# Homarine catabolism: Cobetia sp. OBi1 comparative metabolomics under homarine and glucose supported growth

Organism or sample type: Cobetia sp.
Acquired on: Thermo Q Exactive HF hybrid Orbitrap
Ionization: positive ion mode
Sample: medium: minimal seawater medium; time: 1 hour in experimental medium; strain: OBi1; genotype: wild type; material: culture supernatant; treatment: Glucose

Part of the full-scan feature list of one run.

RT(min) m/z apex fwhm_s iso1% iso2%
0.08 214.090 1.1e8 3 10 5
0.08 110.061 5.9e7 3 - -
0.08 231.117 9.9e6 4 - -
0.08 158.027 9.7e6 3 6 4
0.08 141.001 3.6e6 3 - -
0.08 212.074 2.5e6 3 - -
0.08 95.050 1.9e6 3 - -
0.08 228.069 1.9e6 3 - -
0.08 105.045 4.8e5 3 - -
0.08 219.048 2.5e5 4 - -
0.09 74.097 1.0e8 3 4 -
0.09 111.092 6.9e7 3 6 -
0.09 113.108 4.6e7 3 - -
0.09 72.082 3.4e7 3 5 -
0.09 139.123 3.3e7 3 - -
0.09 88.076 1.5e7 3 4 -
0.09 96.081 1.2e7 3 - -
0.09 132.102 7.4e6 3 - -
0.09 114.092 6.5e6 3 6 -
0.09 100.113 6.3e6 3 6 -
0.09 98.097 6.1e6 3 - -
0.09 116.108 6.0e6 3 - -
0.09 112.076 4.3e6 3 - -
0.09 259.148 3.7e6 3 11 -
0.09 70.066 3.3e6 3 - -
0.09 97.077 2.6e6 3 - -
0.09 102.128 2.1e6 3 - -
0.09 60.045 1.6e6 6 - -
0.09 131.118 1.4e6 7 - -
0.09 130.087 1.3e6 3 - -
0.09 85.077 1.0e6 6 - -
0.09 86.061 1.0e6 6 - -
0.09 154.134 8.9e5 3 - -
0.09 123.041 8.3e5 4 - -
0.09 144.139 7.1e5 3 - -
0.09 143.040 6.3e5 3 - -
0.09 196.109 5.8e5 5 - -
0.09 142.123 5.4e5 3 - -
0.09 99.092 4.9e5 5 - -
0.09 86.097 4.4e5 3 - -
0.09 171.150 4.0e5 10 - -
0.09 125.108 3.2e5 4 - -
0.09 84.082 2.3e5 6 - -
0.09 122.097 2.0e5 4 - -
0.09 128.144 1.8e5 3 - -
0.11 89.108 4.8e5 5 - -
0.11 117.114 3.6e5 4 - -
0.11 164.067 2.4e5 4 - -
0.13 138.055 2.0e7 6 8 -
0.13 383.400 4.3e5 7 30 -
0.16 284.164 1.5e6 24 11 -
0.16 297.160 7.9e5 20 12 5
0.16 339.265 5.8e5 16 21 -
0.16 324.078 5.2e5 25 5 -
0.16 284.197 4.7e5 35 20 -
0.16 194.085 4.6e5 31 - -
0.16 93.022 4.0e5 24 - -
0.16 520.356 2.6e5 11 42 -
0.16 382.131 1.7e5 84 - -
0.17 71.061 2.5e5 67 - -
0.17 369.135 1.9e5 31 - -
0.20 61.041 2.6e5 53 - -
0.25 296.046 5.7e6 84 4 -
0.25 309.041 1.0e6 84 - -
0.25 341.104 1.0e6 83 - -
0.25 269.035 5.7e5 84 5 -
0.25 327.207 2.1e5 38 18 -
0.33 354.099 2.7e5 83 - -
0.36 122.082 1.8e5 19 - -
0.39 87.092 3.6e5 11 - -
0.39 85.077 1.9e5 65 - -
0.42 75.101 2.4e5 24 - -
0.46 122.082 2.0e5 6 - -
0.64 95.025 1.8e5 48 - -
0.66 116.107 2.0e5 27 - -
0.77 139.123 3.4e5 25 - -
0.77 207.018 2.0e5 168 - -
0.97 100.113 2.1e5 5 - -
1.09 75.101 1.7e5 27 - -
1.14 100.113 2.4e5 19 - -
1.15 265.004 3.2e5 86 - -
1.15 89.108 2.0e5 40 - -
1.18 139.123 3.5e5 107 - -
1.26 277.062 3.1e5 80 - -
1.31 367.095 1.1e6 84 - -
1.31 122.082 2.4e5 55 - -
1.31 268.015 2.0e5 85 - -
1.38 100.113 2.1e5 88 - -
1.44 356.132 2.9e5 8 25 14
1.44 122.082 2.3e5 6 - -
1.48 328.101 3.0e6 8 20 4
1.48 342.170 1.7e5 82 - -
1.51 328.191 6.2e5 6 20 -
1.51 237.128 3.1e5 6 21 -
1.52 473.266 2.7e5 11 31 -
1.52 265.123 2.1e5 6 15 -
1.52 283.134 1.9e5 7 18 -
1.54 300.160 6.9e5 8 15 -
1.54 432.239 4.4e5 12 26 -
1.54 460.270 3.9e5 12 30 6
1.54 415.212 3.2e5 11 24 -
1.55 75.101 1.7e5 287 - -
1.57 300.069 4.5e6 8 18 5
1.57 237.091 8.6e5 8 18 -
1.57 255.102 6.9e5 10 18 -
1.60 247.165 1.9e5 12 - -
1.62 259.148 2.8e5 17 - -
1.63 104.071 1.1e6 103 - -
1.63 163.076 4.8e5 11 10 -
1.63 239.128 3.7e5 11 12 -
1.65 101.060 1.7e5 12 - -
1.66 309.228 3.6e5 11 13 -
1.66 477.206 2.5e5 14 23 -
1.68 199.181 2.3e6 11 13 -
1.68 224.186 2.5e5 8 - -
1.68 228.069 2.2e5 11 - -
1.68 326.254 1.8e5 10 - -
1.69 217.108 6.0e5 8 12 7
1.69 207.160 4.4e5 7 10 -
1.69 234.134 2.3e5 9 - -
1.71 149.060 6.4e5 7 11 -
1.71 211.097 2.7e5 8 - -
1.71 296.244 2.4e5 8 - -
1.71 230.176 1.8e5 10 - -
1.72 163.133 1.2e7 7 8 1
1.72 180.160 2.9e6 7 10 -
1.72 251.186 2.4e6 8 13 2
1.72 107.071 1.3e6 7 - -
1.72 124.087 5.5e5 100 - -
1.72 89.060 5.2e5 7 - -
1.72 130.087 3.6e5 7 - -
1.72 144.139 2.4e5 9 - -
1.74 225.197 5.7e5 17 - -
1.74 208.191 2.8e5 7 - -
1.75 191.128 1.7e5 6 - -
1.77 213.160 4.6e5 9 14 -
1.77 183.102 2.6e5 15 - -
1.77 229.203 2.5e5 7 - -
1.77 204.102 1.8e5 9 - -
1.77 130.123 1.7e5 9 - -
1.79 196.170 1.4e7 11 13 1
1.79 171.150 1.1e7 9 10 -
1.79 198.186 2.3e6 12 - -
1.79 237.170 3.1e5 8 - -
1.79 73.066 2.9e5 8 - -
1.79 149.118 2.6e5 7 - -
1.79 180.102 2.6e5 20 - -
1.79 226.144 2.3e5 25 - -
1.79 246.171 2.0e5 18 - -
1.79 230.085 1.7e5 9 - -
1.80 254.223 3.6e5 9 17 -
1.82 109.102 7.1e5 13 9 -
1.82 155.107 3.5e5 12 - -
1.83 172.134 1.8e6 12 10 -
1.83 194.154 1.6e6 10 12 -
1.83 217.192 5.4e5 11 15 -
1.83 142.123 5.3e5 10 8 -
1.83 199.189 2.5e5 12 - -
1.83 379.333 2.4e5 7 31 -
1.83 91.055 1.8e5 40 - -
1.83 216.160 1.8e5 9 - -
1.83 176.107 1.7e5 9 - -
1.85 184.170 5.0e7 11 12 1
1.85 193.144 1.4e6 6 11 -
1.85 302.197 1.3e6 7 17 -
1.85 215.053 6.7e5 11 13 -
1.85 367.333 6.3e5 7 26 -
1.85 190.050 6.0e5 10 12 -
1.85 210.170 5.6e5 6 - -
1.85 156.139 3.9e5 15 - -
1.85 238.202 3.7e5 7 - -
1.85 388.255 3.5e5 8 26 -
1.85 116.108 2.7e5 16 - -
1.85 210.092 2.2e5 9 - -
1.85 432.281 2.1e5 11 24 -
1.85 242.223 2.1e5 9 - -
1.85 117.092 1.9e5 8 - -
1.86 135.102 7.1e5 5 7 -
1.86 139.076 3.8e5 8 - -
1.86 212.165 2.8e5 10 - -
1.86 135.097 2.2e5 11 - -
1.86 223.154 2.1e5 8 - -
1.86 136.076 1.9e5 8 - -
1.86 172.040 1.8e5 7 - -
1.88 165.113 3.3e5 6 - -
1.88 182.139 1.7e5 6 - -
1.89 149.024 1.0e6 824 - -
1.89 182.154 9.0e5 10 14 -
1.89 344.229 5.4e5 8 19 -
1.89 134.091 2.4e5 11 - -
1.89 95.086 2.1e5 21 - -
1.92 173.060 1.0e6 8 13 -
1.94 168.139 2.1e5 18 - -
1.94 162.092 2.0e5 13 - -
1.94 236.038 2.0e5 6 - -
1.95 166.087 2.3e6 8 10 -
1.95 300.202 6.9e5 7 13 -
1.95 224.071 5.1e5 9 15 -
1.95 283.176 3.1e5 7 - -
1.95 200.165 2.2e5 24 - -
1.95 273.059 2.1e5 8 - -
1.95 194.118 2.0e5 31 - -
1.95 229.032 2.0e5 10 - -
1.97 126.092 2.3e5 16 - -
1.97 154.087 2.3e5 11 - -
1.97 179.128 2.1e5 7 - -
2.00 143.107 3.3e5 8 - -
2.01 102.092 1.3e6 7 5 -
2.01 167.107 3.8e5 10 - -
2.01 248.186 3.2e5 8 - -
2.01 185.118 2.0e5 10 - -
2.03 239.149 1.7e6 6 11 5
2.03 256.176 7.5e5 6 11 -
2.03 148.076 2.4e5 9 - -
2.05 198.149 5.5e5 7 13 -
2.05 216.160 3.3e5 6 11 -
2.05 261.218 2.4e5 6 - -
2.06 100.076 2.1e7 5 5 -
2.06 104.071 8.1e5 15 - -
2.06 226.050 3.3e5 13 13 -
2.06 304.176 2.4e5 15 21 -
2.08 200.071 7.8e5 10 14 -
2.08 130.159 7.1e5 278 - -
2.08 115.124 3.8e5 141 - -
2.08 138.092 3.7e5 11 - -
2.08 140.107 2.6e5 11 - -
2.09 117.103 5.1e5 7 - -
2.11 214.050 8.1e5 10 - -
2.11 112.076 2.3e5 19 - -
2.12 114.092 7.4e7 6 7 -
2.12 195.123 7.1e6 6 9 -
2.12 227.176 1.5e6 5 13 -
2.12 212.150 1.3e6 6 9 -
2.12 155.118 7.2e5 6 - -
2.12 96.081 6.0e5 9 - -
2.12 257.027 4.2e5 6 23 -
2.12 240.181 4.1e5 5 - -
2.12 115.089 2.7e5 6 - -
2.12 239.017 2.4e5 6 - -
2.12 97.065 2.1e5 10 - -
2.12 364.073 1.9e5 6 - -
2.14 133.086 2.1e5 6 - -
2.15 160.076 3.1e5 13 15 -
2.15 194.045 1.8e5 5 - -
2.18 140.035 4.9e6 5 7 -
2.18 122.024 1.8e6 5 6 -
2.18 239.139 5.6e5 8 - -
2.18 284.197 3.6e5 25 20 -
2.18 163.051 3.5e5 7 - -
2.20 173.071 8.9e5 7 - -
2.20 188.071 6.5e5 12 - -
2.20 131.061 2.6e5 6 - -
2.21 174.055 2.1e7 5 11 -
2.21 146.060 3.1e6 5 10 -
2.21 202.181 2.0e6 5 12 -
2.21 184.134 6.9e5 5 - -
2.21 201.066 6.3e5 10 13 -
2.21 187.145 6.0e5 5 - -
2.21 124.076 5.8e5 6 - -
2.21 202.144 5.0e5 5 - -
2.21 198.055 4.8e5 17 14 -
2.21 158.118 4.1e5 5 - -
2.21 135.097 4.1e5 8 14 -
2.21 223.087 3.8e5 8 21 -
2.21 280.176 3.7e5 4 - -
2.21 155.107 3.5e5 5 - -
2.21 267.146 3.2e5 5 - -
2.21 216.124 3.2e5 5 - -
2.21 199.051 3.2e5 5 - -
2.21 217.108 3.1e5 4 - -
2.21 211.145 3.1e5 5 - -
2.21 247.202 2.9e5 4 - -
2.21 128.107 2.6e5 8 - -
2.21 213.066 2.5e5 5 - -
2.21 156.139 2.2e5 5 - -
2.21 99.045 2.0e5 4 - -
2.21 172.097 1.9e5 5 - -
2.21 173.081 1.9e5 4 - -
2.23 151.097 4.7e6 4 6 6
2.23 138.055 4.2e6 4 7 -
2.23 168.123 2.5e6 4 - -
2.23 170.118 2.2e6 4 9 -
2.23 152.071 1.8e6 5 11 -
2.23 188.129 1.8e6 4 - -
2.23 233.186 1.5e6 4 - -
2.23 190.050 1.3e6 4 9 -
2.23 142.123 9.7e5 4 - -
2.23 421.093 9.6e5 5 29 -
2.23 197.071 7.3e5 23 13 -
2.23 132.102 7.1e5 6 7 -
2.23 124.113 6.6e5 4 - -
2.23 187.051 6.6e5 5 9 -
2.23 314.185 5.9e5 4 - -
2.23 71.061 4.8e5 9 - -
2.23 196.155 4.5e5 4 - -
2.23 144.102 4.3e5 6 - -
2.23 88.040 4.2e5 4 - -
2.23 189.066 4.2e5 5 - -
2.23 359.243 4.1e5 4 32 -
2.23 186.113 3.8e5 5 - -
2.23 216.066 3.5e5 4 - -
2.23 125.071 3.4e5 16 - -
2.23 125.097 3.3e5 4 - -
2.23 253.129 3.2e5 3 - -
2.23 150.076 3.1e5 4 - -
2.23 217.061 3.0e5 4 - -
2.23 171.056 2.9e5 5 - -
2.23 89.060 2.9e5 4 - -
2.23 98.061 2.8e5 5 - -
2.23 156.102 2.7e5 10 - -
2.23 123.056 2.6e5 13 - -
2.23 315.192 2.5e5 4 - -
2.23 200.129 2.5e5 5 - -
2.23 270.155 2.5e5 3 - -
2.23 164.035 2.4e5 4 - -
2.23 190.061 2.4e5 4 - -
2.23 192.096 2.3e5 4 - -
2.23 150.055 2.3e5 4 - -
2.23 232.155 2.2e5 9 - -
2.23 186.055 2.1e5 5 - -
2.23 161.071 2.1e5 9 - -
2.23 107.086 2.1e5 5 - -
2.23 196.097 1.9e5 5 - -
2.23 218.139 1.9e5 5 - -
2.23 214.144 1.9e5 5 - -
2.23 197.129 1.8e5 4 - -
2.23 198.113 1.7e5 5 - -
2.23 142.087 1.7e5 13 - -
2.24 124.087 1.7e6 5 6 -
2.24 130.087 8.9e5 6 - -
2.24 125.083 4.6e5 5 - -
2.26 98.072 2.2e5 6 - -
2.26 118.087 1.7e5 63 - -
2.27 122.082 3.7e5 99 - -
2.27 89.108 1.8e5 94 - -
2.29 477.206 3.1e5 34 21 8
2.30 261.088 1.0e6 223 10 -
2.30 342.170 3.1e5 65 - -
2.30 499.188 2.0e5 23 - -
2.32 277.062 4.2e5 149 - -
2.32 297.160 3.4e5 118 12 -
2.32 208.155 1.9e5 20 - -
2.35 86.061 3.4e5 16 - -
2.39 116.108 2.5e5 6 - -
2.39 111.064 1.7e5 139 - -
2.44 106.087 1.8e5 129 - -
2.50 144.982 1.3e6 23 - -
2.50 146.981 5.7e5 23 5 -
2.50 353.937 3.6e5 21 - -
2.58 89.072 2.3e5 22 - -
2.59 146.060 2.4e6 25 - -
2.59 172.076 6.0e5 32 - -
2.61 116.108 3.3e5 12 - -
2.65 147.056 2.7e6 34 - -
2.65 116.108 3.3e5 15 11 -
2.71 61.041 2.8e5 80 - -
2.71 148.059 2.8e5 31 - -
2.78 124.087 4.6e5 11 - -
2.78 97.040 4.1e5 20 - -
2.79 97.048 3.3e5 20 - -
2.81 354.099 2.1e5 142 - -
2.81 127.087 1.8e5 32 - -
2.82 114.092 5.0e5 17 - -
2.84 96.045 6.0e6 21 - -
2.85 124.087 5.6e5 21 - -
2.85 119.061 2.7e5 22 - -
2.88 137.035 2.3e5 18 - -
2.90 69.046 4.8e5 18 - -
2.90 100.113 1.7e5 63 - -
2.91 111.092 9.5e5 164 - -
2.91 167.093 2.7e5 30 - -
2.93 155.045 2.7e5 22 - -
2.99 130.087 4.7e5 28 - -
2.99 122.024 3.5e5 23 8 -
3.02 148.097 1.9e5 21 - -
3.17 74.061 2.6e5 14 - -
3.20 114.092 4.6e5 15 - -
3.25 124.087 5.8e5 99 - -
3.25 139.050 2.8e5 17 - -
3.30 125.043 5.9e5 57 - -
3.36 74.061 4.3e5 18 - -
3.37 95.069 2.5e5 99 - -
3.40 120.056 3.5e6 20 7 -
3.42 72.082 4.9e5 60 6 -
3.42 130.006 1.8e5 19 - -
3.43 124.040 8.7e6 60 - -
3.43 112.062 2.2e5 9 - -
3.45 309.041 8.4e5 149 - -
3.45 114.092 4.5e5 15 - -
3.45 61.041 2.9e5 29 - -
3.46 111.056 3.5e5 23 6 -
3.46 71.061 2.7e5 57 - -
3.49 367.095 1.2e6 123 - -
3.49 341.104 5.3e5 127 - -
3.49 324.078 2.1e5 113 - -
3.68 116.071 3.1e6 20 - -
3.68 98.061 2.1e5 23 - -
3.72 114.092 5.4e5 49 - -
3.72 117.074 1.8e5 20 - -
3.74 72.082 4.0e5 16 - -
